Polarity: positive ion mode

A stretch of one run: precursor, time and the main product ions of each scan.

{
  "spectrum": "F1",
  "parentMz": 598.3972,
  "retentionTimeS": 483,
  "peakList": [[598.398,999],[596.422,30],[595.919,48],[587.908,21],[587.408,27],[565.392,14],[461.267,7],[439.253,6],[276.157,6],[254.142,6],[232.130,10],[221.138,6],[210.118,9],[188.105,11],[177.111,12],[144.075,5],[133.085,27],[89.058,24]]
}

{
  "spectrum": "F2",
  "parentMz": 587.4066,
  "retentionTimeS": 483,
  "peakList": [[587.412,440],[585.380,386],[584.875,430],[584.372,603],[461.265,392],[358.270,216],[276.156,313],[254.142,249],[232.127,225],[221.138,366],[210.116,682],[188.103,496],[177.111,559],[166.087,522],[144.077,285],[133.084,934],[89.058,999],[85.100,240]]
}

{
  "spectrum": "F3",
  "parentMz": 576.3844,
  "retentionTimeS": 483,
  "peakList": [[576.384,999],[574.409,30],[573.907,42],[566.396,5],[565.895,23],[565.393,24],[439.253,11],[276.156,6],[254.144,7],[232.128,10],[210.117,10],[188.104,11],[177.112,14],[166.089,11],[144.076,5],[133.085,25],[89.058,19]]
}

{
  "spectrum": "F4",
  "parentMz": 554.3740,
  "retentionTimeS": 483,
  "peakList": [[554.371,999],[552.395,19],[551.893,19],[543.880,19],[543.381,24],[417.239,10],[254.141,8],[243.153,9],[221.138,24],[199.125,20],[188.103,10],[177.112,48],[166.092,11],[155.098,15],[133.085,51],[117.089,8],[89.058,54],[85.099,10]]
}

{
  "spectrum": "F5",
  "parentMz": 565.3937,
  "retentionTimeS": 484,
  "peakList": [[562.860,400],[562.360,534],[439.758,287],[439.252,367],[380.285,176],[336.254,264],[254.143,289],[232.128,452],[221.137,270],[210.117,567],[188.103,826],[177.113,665],[166.090,581],[144.076,443],[133.085,999],[117.089,208],[89.058,863],[85.098,176]]
}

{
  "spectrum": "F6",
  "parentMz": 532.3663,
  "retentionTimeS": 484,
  "peakList": [[530.386,131],[529.879,169],[521.874,161],[521.369,247],[395.228,197],[265.164,103],[221.137,285],[210.115,134],[199.125,293],[188.103,145],[177.112,880],[168.106,101],[155.099,337],[146.094,146],[133.085,952],[124.080,215],[102.067,113],[89.058,999]]
}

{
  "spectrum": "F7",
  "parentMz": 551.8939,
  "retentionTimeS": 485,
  "peakList": [[551.892,986],[544.381,195],[543.882,455],[543.381,999],[521.365,205],[417.740,178],[417.240,357],[358.271,145],[276.155,213],[254.146,293],[232.130,256],[210.114,189],[188.104,232],[177.112,271],[166.090,250],[144.078,141],[133.084,548],[89.058,705]]
}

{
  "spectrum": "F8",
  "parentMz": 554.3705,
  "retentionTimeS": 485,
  "peakList": [[554.371,999],[552.395,34],[551.892,28],[544.384,12],[543.880,20],[543.380,20],[521.363,15],[417.239,16],[395.223,13],[232.129,17],[221.136,11],[210.116,12],[188.102,18],[177.112,19],[144.075,13],[133.084,39],[117.090,11],[89.058,34]]
}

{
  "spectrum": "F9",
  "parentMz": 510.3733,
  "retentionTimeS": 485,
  "peakList": [[499.852,66],[373.212,107],[265.166,91],[243.151,120],[221.138,346],[199.126,319],[188.105,114],[177.112,890],[168.106,64],[155.098,392],[146.092,74],[133.085,989],[124.078,180],[117.088,74],[102.066,201],[89.058,999],[85.099,141],[80.052,110]]
}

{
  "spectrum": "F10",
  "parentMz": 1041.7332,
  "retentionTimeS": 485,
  "peakList": [[1041.733,999],[1038.791,7],[1037.781,20],[133.084,5],[89.057,7]]
}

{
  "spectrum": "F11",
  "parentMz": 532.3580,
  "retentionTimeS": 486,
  "peakList": [[532.358,999],[530.380,11],[529.884,14],[521.867,21],[521.367,26],[499.356,8],[395.730,12],[395.225,22],[276.154,9],[232.128,9],[210.117,11],[188.101,8],[177.111,21],[166.091,17],[144.075,7],[133.085,32],[117.088,7],[89.057,29]]
}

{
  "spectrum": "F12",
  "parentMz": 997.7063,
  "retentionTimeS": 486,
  "peakList": [[997.706,999],[994.756,9],[993.756,26]]
}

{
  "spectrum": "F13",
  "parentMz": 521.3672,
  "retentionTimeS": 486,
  "peakList": [[521.360,239],[518.332,198],[395.731,180],[395.227,242],[333.189,162],[254.140,267],[232.128,471],[210.116,620],[199.125,230],[188.103,562],[177.112,522],[166.090,889],[144.077,493],[133.085,954],[117.091,170],[99.113,171],[89.057,999],[85.099,159]]
}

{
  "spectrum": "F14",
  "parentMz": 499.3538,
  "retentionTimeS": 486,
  "peakList": [[499.358,116],[481.260,184],[377.219,122],[373.214,346],[362.222,102],[333.186,204],[254.143,207],[232.129,305],[221.140,122],[210.118,428],[188.103,655],[177.112,294],[166.089,558],[144.076,639],[133.084,553],[111.115,105],[89.057,999],[85.099,190]]
}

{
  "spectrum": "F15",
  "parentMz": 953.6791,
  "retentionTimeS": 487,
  "peakList": [[953.679,999],[950.732,8],[949.724,21]]
}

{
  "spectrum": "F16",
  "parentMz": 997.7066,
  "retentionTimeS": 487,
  "peakList": [[997.707,999],[994.756,14],[993.753,26]]
}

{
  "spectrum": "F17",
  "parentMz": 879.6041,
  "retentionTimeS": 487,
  "peakList": [[879.606,999],[876.646,10],[876.605,10],[876.098,44],[875.597,72],[875.094,36],[823.604,6],[822.599,32],[821.601,76],[777.559,6],[117.089,7]]
}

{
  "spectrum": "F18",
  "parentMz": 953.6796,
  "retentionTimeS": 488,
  "peakList": [[953.679,999],[950.730,10],[949.727,28]]
}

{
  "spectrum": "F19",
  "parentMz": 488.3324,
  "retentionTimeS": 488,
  "peakList": [[488.332,999],[477.338,8],[351.203,24],[221.140,12],[210.117,9],[199.123,9],[188.103,14],[177.112,28],[166.090,8],[155.101,10],[133.086,33],[124.079,8],[117.091,7],[89.057,30],[85.098,13],[80.052,6]]
}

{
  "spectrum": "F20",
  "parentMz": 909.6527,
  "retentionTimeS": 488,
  "peakList": [[909.652,999],[906.699,9],[905.696,18]]
}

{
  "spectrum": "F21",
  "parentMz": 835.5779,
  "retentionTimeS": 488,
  "peakList": [[835.577,999],[832.610,8],[832.575,7],[832.067,14],[831.567,28],[831.072,6],[779.582,8],[778.574,24],[777.570,97],[87.043,5]]
}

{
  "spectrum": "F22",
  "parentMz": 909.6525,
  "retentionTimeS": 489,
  "peakList": [[909.652,999],[906.697,9],[905.698,18]]
}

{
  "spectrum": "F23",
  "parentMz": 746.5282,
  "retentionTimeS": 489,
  "peakList": [[737.504,355],[689.518,411],[679.463,480],[621.420,432],[563.377,430],[505.335,561],[447.293,613],[389.252,613],[331.220,337],[302.206,498],[273.186,780],[244.166,796],[233.175,316],[215.145,999],[186.123,822],[175.133,453],[117.089,540],[99.079,289]]
}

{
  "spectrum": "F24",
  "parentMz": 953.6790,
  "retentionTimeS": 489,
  "peakList": [[953.678,999],[950.727,9],[949.728,17],[133.085,6]]
}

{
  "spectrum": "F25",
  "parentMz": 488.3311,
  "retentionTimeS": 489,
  "peakList": [[488.332,999],[485.869,7],[477.850,10],[477.337,19],[351.696,8],[351.197,12],[262.198,9],[233.113,22],[188.098,12],[177.109,14],[166.093,7],[144.072,7],[133.084,15],[117.093,7],[108.085,13],[97.101,11],[89.058,17],[85.099,11]]
}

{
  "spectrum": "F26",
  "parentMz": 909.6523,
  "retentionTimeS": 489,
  "peakList": [[909.652,999],[906.704,11],[905.700,19]]
}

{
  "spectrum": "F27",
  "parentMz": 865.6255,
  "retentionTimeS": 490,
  "peakList": [[865.625,999],[862.679,5],[861.674,10]]
}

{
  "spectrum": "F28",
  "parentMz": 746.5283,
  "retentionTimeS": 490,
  "peakList": [[737.499,452],[690.523,325],[689.518,725],[679.461,451],[621.418,475],[563.377,526],[505.333,557],[447.291,611],[389.253,458],[302.207,425],[273.187,999],[244.165,836],[233.175,323],[215.145,988],[186.124,996],[175.133,557],[117.090,692],[99.079,364]]
}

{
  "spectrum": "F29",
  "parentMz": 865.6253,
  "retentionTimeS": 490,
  "peakList": [[865.626,999],[862.676,10],[861.673,15]]
}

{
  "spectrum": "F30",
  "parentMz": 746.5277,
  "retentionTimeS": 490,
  "peakList": [[737.505,388],[689.518,783],[679.461,490],[621.418,588],[563.377,796],[505.335,726],[447.293,877],[389.250,659],[302.206,547],[273.187,999],[244.166,852],[233.174,405],[215.145,981],[186.123,999],[175.132,609],[117.089,835],[101.094,342],[99.079,350]]
}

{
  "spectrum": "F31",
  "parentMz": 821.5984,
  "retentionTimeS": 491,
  "peakList": [[821.599,999],[818.647,6],[817.650,11],[244.163,5],[117.088,9]]
}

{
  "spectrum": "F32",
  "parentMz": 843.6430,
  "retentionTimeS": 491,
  "peakList": [[843.642,999],[591.361,66],[441.272,79],[385.368,104],[341.342,120],[302.208,80],[273.186,104],[265.168,74],[244.165,93],[221.140,84],[215.145,102],[177.111,218],[175.132,85],[133.085,352],[117.089,187],[115.073,89],[101.094,84],[89.058,406]]
}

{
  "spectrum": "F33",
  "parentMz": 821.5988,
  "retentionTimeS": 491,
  "peakList": [[821.599,999],[818.652,8],[817.646,13]]
}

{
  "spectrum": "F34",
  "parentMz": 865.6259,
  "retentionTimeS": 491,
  "peakList": [[865.626,999],[862.682,6],[861.673,9],[117.089,6]]
}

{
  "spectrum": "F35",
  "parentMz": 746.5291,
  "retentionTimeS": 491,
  "peakList": [[737.504,436],[679.460,389],[621.418,547],[563.377,575],[505.335,516],[447.296,634],[389.252,497],[302.207,494],[273.187,745],[244.166,999],[233.174,364],[215.145,942],[186.124,959],[175.133,580],[157.121,293],[157.102,315],[117.090,597],[81.029,327]]
}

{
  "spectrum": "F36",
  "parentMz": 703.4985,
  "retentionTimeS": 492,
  "peakList": [[703.498,999],[701.483,5],[647.495,7],[646.497,28],[645.491,88],[99.080,5]]
}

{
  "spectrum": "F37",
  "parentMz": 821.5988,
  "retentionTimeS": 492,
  "peakList": [[821.599,999],[818.650,9],[817.645,14],[273.188,5],[244.165,6],[215.144,5],[186.124,6],[117.090,6]]
}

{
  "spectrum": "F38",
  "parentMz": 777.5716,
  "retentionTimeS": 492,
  "peakList": [[777.572,999],[774.619,6],[773.619,10]]
}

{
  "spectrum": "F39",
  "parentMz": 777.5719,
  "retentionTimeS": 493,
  "peakList": [[777.572,999],[774.623,7],[773.620,11]]
}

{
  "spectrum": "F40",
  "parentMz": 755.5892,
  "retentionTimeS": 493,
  "peakList": [[755.589,999],[621.412,49],[505.335,50],[503.305,99],[447.292,48],[386.365,56],[385.368,210],[341.338,164],[309.191,52],[297.317,54],[265.165,70],[221.138,91],[177.111,292],[133.085,428],[117.090,89],[89.058,400],[87.042,60],[85.100,49]]
}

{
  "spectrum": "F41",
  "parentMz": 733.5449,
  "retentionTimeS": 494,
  "peakList": [[733.545,999],[233.174,13],[204.153,7],[175.132,14],[137.106,8],[117.090,8]]
}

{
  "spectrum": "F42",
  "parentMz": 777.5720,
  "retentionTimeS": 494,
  "peakList": [[777.571,999],[774.621,6],[773.622,9]]
}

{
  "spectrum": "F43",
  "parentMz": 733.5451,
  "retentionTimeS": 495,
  "peakList": [[733.545,999],[731.470,7],[730.598,5],[233.174,6],[175.133,7],[117.089,6]]
}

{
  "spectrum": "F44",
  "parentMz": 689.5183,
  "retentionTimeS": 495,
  "peakList": [[689.518,999]]
}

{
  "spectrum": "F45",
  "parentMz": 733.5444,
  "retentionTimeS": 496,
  "peakList": [[733.544,999],[731.526,11],[731.474,11],[730.601,6],[291.215,8],[262.196,8],[233.174,6],[229.141,7],[204.153,7],[200.122,8],[175.133,14],[166.128,6],[137.106,5],[117.090,13],[115.074,9],[87.041,6]]
}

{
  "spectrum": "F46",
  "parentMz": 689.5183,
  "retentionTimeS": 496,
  "peakList": [[689.518,999],[686.571,5]]
}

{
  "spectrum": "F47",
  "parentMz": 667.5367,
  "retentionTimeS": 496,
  "peakList": [[667.537,999],[665.454,58],[664.444,51],[416.257,55],[415.254,150],[386.370,42],[385.368,155],[342.347,74],[341.341,191],[309.193,83],[265.165,90],[221.138,127],[177.112,371],[133.084,598],[131.070,43],[117.090,80],[89.058,398],[85.099,75]]
}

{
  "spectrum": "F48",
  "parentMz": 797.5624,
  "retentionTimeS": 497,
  "peakList": [[679.462,488],[665.443,480],[621.422,536],[607.400,487],[563.380,631],[505.333,650],[447.292,553],[389.254,463],[273.189,999],[266.179,487],[244.166,742],[233.174,500],[215.145,574],[186.122,919],[175.131,592],[117.090,983],[115.074,650],[99.079,492]]
}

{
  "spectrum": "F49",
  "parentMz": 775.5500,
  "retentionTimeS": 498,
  "peakList": [[737.502,316],[679.462,463],[621.419,437],[563.375,526],[505.334,545],[447.291,762],[389.253,430],[331.226,473],[302.207,545],[273.187,813],[244.166,823],[233.175,438],[215.145,905],[186.123,999],[175.133,501],[117.089,735],[101.094,245],[99.078,376]]
}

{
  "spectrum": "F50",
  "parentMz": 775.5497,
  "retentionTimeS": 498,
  "peakList": [[737.503,457],[679.461,478],[621.418,666],[563.378,628],[505.336,542],[447.293,712],[389.251,695],[331.225,314],[302.207,631],[273.186,775],[244.165,999],[233.173,333],[215.145,870],[186.123,688],[175.132,616],[157.121,379],[157.102,294],[117.090,839]]
}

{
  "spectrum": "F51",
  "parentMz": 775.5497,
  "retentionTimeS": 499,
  "peakList": [[737.502,487],[679.459,592],[621.419,745],[563.377,656],[505.335,646],[447.293,669],[389.252,654],[331.228,448],[302.208,651],[273.186,929],[244.166,935],[233.174,382],[215.144,984],[186.124,999],[175.134,549],[157.121,345],[117.090,779],[99.078,354]]
}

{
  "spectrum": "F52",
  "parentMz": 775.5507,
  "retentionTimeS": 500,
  "peakList": [[737.501,336],[679.460,450],[621.417,479],[563.377,548],[505.335,620],[447.291,654],[389.252,554],[331.226,406],[302.208,611],[273.186,999],[244.165,895],[233.174,340],[215.145,879],[186.124,932],[175.132,546],[157.121,315],[117.089,617],[115.074,365]]
}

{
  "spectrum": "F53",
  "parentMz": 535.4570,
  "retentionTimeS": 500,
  "peakList": [[535.457,999],[532.692,70],[491.433,53],[385.363,65],[342.346,48],[341.340,111],[297.314,79],[283.174,435],[253.288,76],[221.139,102],[183.212,64],[177.112,351],[133.085,679],[117.088,58],[113.131,56],[99.114,71],[89.057,837],[85.099,73]]
}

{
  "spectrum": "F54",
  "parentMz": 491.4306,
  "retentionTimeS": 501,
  "peakList": [[491.432,999],[447.410,43],[341.345,51],[297.315,43],[253.286,44],[240.151,76],[239.149,636],[221.143,47],[177.111,294],[151.094,52],[141.165,30],[133.085,577],[127.148,29],[113.133,56],[97.099,44],[90.063,48],[89.057,645],[85.101,106]]
}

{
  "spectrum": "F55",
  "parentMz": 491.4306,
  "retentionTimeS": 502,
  "peakList": [[491.432,999],[385.371,52],[341.339,117],[297.313,82],[253.289,61],[240.154,53],[239.148,563],[221.138,41],[177.111,272],[151.092,90],[133.084,564],[127.146,64],[117.090,45],[111.115,70],[99.115,53],[89.057,651],[85.098,82],[83.083,46]]
}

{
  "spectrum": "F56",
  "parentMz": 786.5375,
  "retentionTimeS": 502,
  "peakList": [[786.540,999],[784.564,45],[784.063,39],[783.552,16],[783.052,12],[737.509,8],[621.420,11],[563.375,7],[505.336,8],[447.296,8],[331.220,6],[302.209,5],[273.188,6],[233.176,6],[186.125,8],[175.135,13],[117.089,15],[87.041,7]]
}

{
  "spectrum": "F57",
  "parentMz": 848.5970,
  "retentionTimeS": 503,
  "peakList": [[845.571,594],[845.065,521],[844.570,540],[767.512,539],[709.472,636],[563.378,546],[302.208,713],[273.189,984],[244.166,685],[233.174,540],[230.150,546],[215.144,663],[186.125,552],[175.132,999],[157.121,553],[117.090,891],[101.095,662],[99.079,727]]
}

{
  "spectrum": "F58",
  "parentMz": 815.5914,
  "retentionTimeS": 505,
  "peakList": [[349.262,218],[291.217,601],[262.195,397],[255.188,316],[233.175,999],[226.165,250],[204.153,577],[184.073,221],[175.133,933],[166.128,267],[157.121,442],[137.106,272],[117.090,909],[115.074,656],[108.085,621],[101.094,405],[99.078,339],[87.041,568]]
}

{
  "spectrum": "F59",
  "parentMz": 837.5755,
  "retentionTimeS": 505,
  "peakList": [[837.576,999],[835.600,56],[835.096,49],[834.594,11],[833.575,13],[621.418,13],[505.332,13],[447.294,12],[291.219,9],[233.173,13],[219.157,9],[175.132,35],[166.128,9],[117.089,24],[115.076,10],[108.085,11],[99.078,8],[87.043,10]]
}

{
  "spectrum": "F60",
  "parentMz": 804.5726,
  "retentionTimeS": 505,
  "peakList": [[801.556,543],[795.542,387],[679.461,796],[621.421,583],[563.377,695],[505.333,701],[447.290,656],[389.251,510],[331.222,559],[302.206,890],[273.188,540],[244.166,858],[233.173,587],[215.147,620],[186.125,838],[175.133,634],[117.089,999],[99.078,353]]
}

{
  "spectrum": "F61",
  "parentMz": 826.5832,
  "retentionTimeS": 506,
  "peakList": [[781.525,510],[679.460,632],[621.417,530],[563.379,540],[505.331,594],[447.292,654],[389.253,642],[302.208,666],[273.185,999],[266.178,539],[244.166,653],[233.176,599],[215.144,771],[186.123,650],[175.132,818],[117.090,979],[115.074,520],[99.079,498]]
}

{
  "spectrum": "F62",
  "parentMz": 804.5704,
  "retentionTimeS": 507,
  "peakList": [[795.547,412],[737.505,556],[679.462,630],[621.418,633],[563.376,663],[505.333,934],[447.295,721],[389.251,587],[331.231,442],[302.208,687],[273.187,999],[244.165,898],[233.176,410],[215.144,653],[186.123,660],[175.132,575],[157.123,465],[117.089,876]]
}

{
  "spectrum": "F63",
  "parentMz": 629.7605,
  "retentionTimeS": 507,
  "peakList": [[629.752,999],[563.371,42],[447.291,40],[435.250,29],[244.164,40],[233.178,77],[215.148,33],[195.806,42],[195.149,31],[175.132,110],[157.126,40],[137.106,33],[133.084,29],[117.090,86],[108.085,65],[99.079,56],[89.058,29],[87.041,46]]
}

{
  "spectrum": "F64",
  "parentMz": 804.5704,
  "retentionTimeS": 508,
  "peakList": [[737.503,314],[679.459,398],[621.417,397],[563.377,402],[505.335,430],[447.292,516],[389.251,354],[360.250,298],[331.228,413],[302.207,678],[273.187,999],[244.166,909],[233.174,402],[215.145,848],[186.125,816],[175.133,532],[117.089,773],[101.094,306]]
}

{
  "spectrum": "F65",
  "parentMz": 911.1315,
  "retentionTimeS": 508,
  "peakList": [[911.125,999],[909.620,73],[909.149,17],[908.648,65],[908.150,53],[907.670,42],[837.559,18],[407.301,21],[292.213,20],[291.217,22],[262.202,24],[233.174,45],[204.154,17],[175.134,57],[157.120,32],[117.091,52],[115.074,31],[87.041,23]]
}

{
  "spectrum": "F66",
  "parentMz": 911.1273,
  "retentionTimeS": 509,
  "peakList": [[911.124,999],[909.625,65],[909.148,53],[908.649,63],[908.145,67],[907.671,28],[907.617,31],[837.592,14],[389.252,16],[291.218,25],[233.175,40],[215.146,18],[204.157,15],[175.131,32],[117.089,20],[108.083,24],[101.094,24],[99.081,23]]
}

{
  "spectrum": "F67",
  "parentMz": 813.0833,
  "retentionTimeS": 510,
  "peakList": [[813.083,999],[809.569,235],[795.544,190],[737.502,352],[679.468,325],[621.417,261],[563.374,296],[505.336,498],[447.290,411],[302.208,370],[273.186,180],[244.167,201],[233.175,536],[175.132,431],[117.090,348],[115.074,406],[101.094,187],[99.080,223]]
}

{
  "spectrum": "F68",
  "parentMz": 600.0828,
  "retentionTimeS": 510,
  "peakList": [[447.297,241],[433.281,201],[389.257,245],[233.175,391],[215.147,600],[195.804,282],[195.151,433],[186.121,224],[177.119,203],[175.131,499],[166.127,521],[157.118,325],[137.105,581],[117.089,696],[108.084,999],[101.097,199],[99.077,579],[81.029,325]]
}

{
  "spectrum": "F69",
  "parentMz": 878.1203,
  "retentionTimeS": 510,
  "peakList": [[874.589,999],[874.091,670],[767.509,330],[737.503,329],[505.335,390],[447.299,323],[389.254,321],[331.227,363],[302.208,337],[273.186,329],[266.177,363],[244.164,495],[175.132,507],[157.119,322],[117.090,564],[115.074,330],[101.095,385],[99.078,361]]
}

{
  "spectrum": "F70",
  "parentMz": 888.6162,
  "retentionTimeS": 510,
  "peakList": [[888.609,999],[886.636,59],[886.135,81],[816.059,20],[815.565,24],[349.258,18],[291.216,30],[262.196,26],[233.176,60],[224.171,15],[204.153,23],[175.131,68],[157.122,21],[117.090,57],[115.074,27],[108.085,20],[101.095,25],[99.077,18]]
}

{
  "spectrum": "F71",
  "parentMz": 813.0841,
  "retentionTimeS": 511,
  "peakList": [[813.084,999],[795.543,222],[737.500,253],[679.460,318],[621.420,219],[563.375,429],[505.336,257],[447.294,380],[389.252,313],[331.221,171],[302.208,163],[273.186,189],[233.176,310],[175.133,359],[117.090,332],[101.095,197],[99.078,171],[87.042,169]]
}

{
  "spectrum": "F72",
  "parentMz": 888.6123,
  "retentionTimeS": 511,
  "peakList": [[888.611,999],[886.636,78],[886.132,79],[816.064,15],[815.559,16],[320.239,14],[291.215,22],[262.197,13],[233.176,38],[224.169,12],[204.154,12],[175.132,66],[159.138,16],[157.121,17],[137.106,12],[117.090,34],[115.074,14],[101.094,17]]
}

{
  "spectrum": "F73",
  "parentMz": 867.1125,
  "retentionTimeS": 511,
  "peakList": [[865.584,738],[865.116,291],[864.620,506],[864.121,303],[863.640,297],[815.055,232],[814.544,255],[291.215,512],[262.196,661],[233.174,790],[204.155,255],[175.134,656],[159.136,236],[117.090,999],[115.074,331],[108.084,260],[101.095,258],[87.041,307]]
}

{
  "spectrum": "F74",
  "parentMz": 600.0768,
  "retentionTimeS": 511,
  "peakList": [[505.335,344],[447.289,279],[405.247,260],[273.191,269],[233.174,324],[215.149,285],[206.142,262],[195.801,299],[195.148,342],[175.133,502],[166.129,330],[137.104,433],[117.089,999],[115.074,511],[108.084,849],[99.078,406],[87.043,310],[81.028,463]]
}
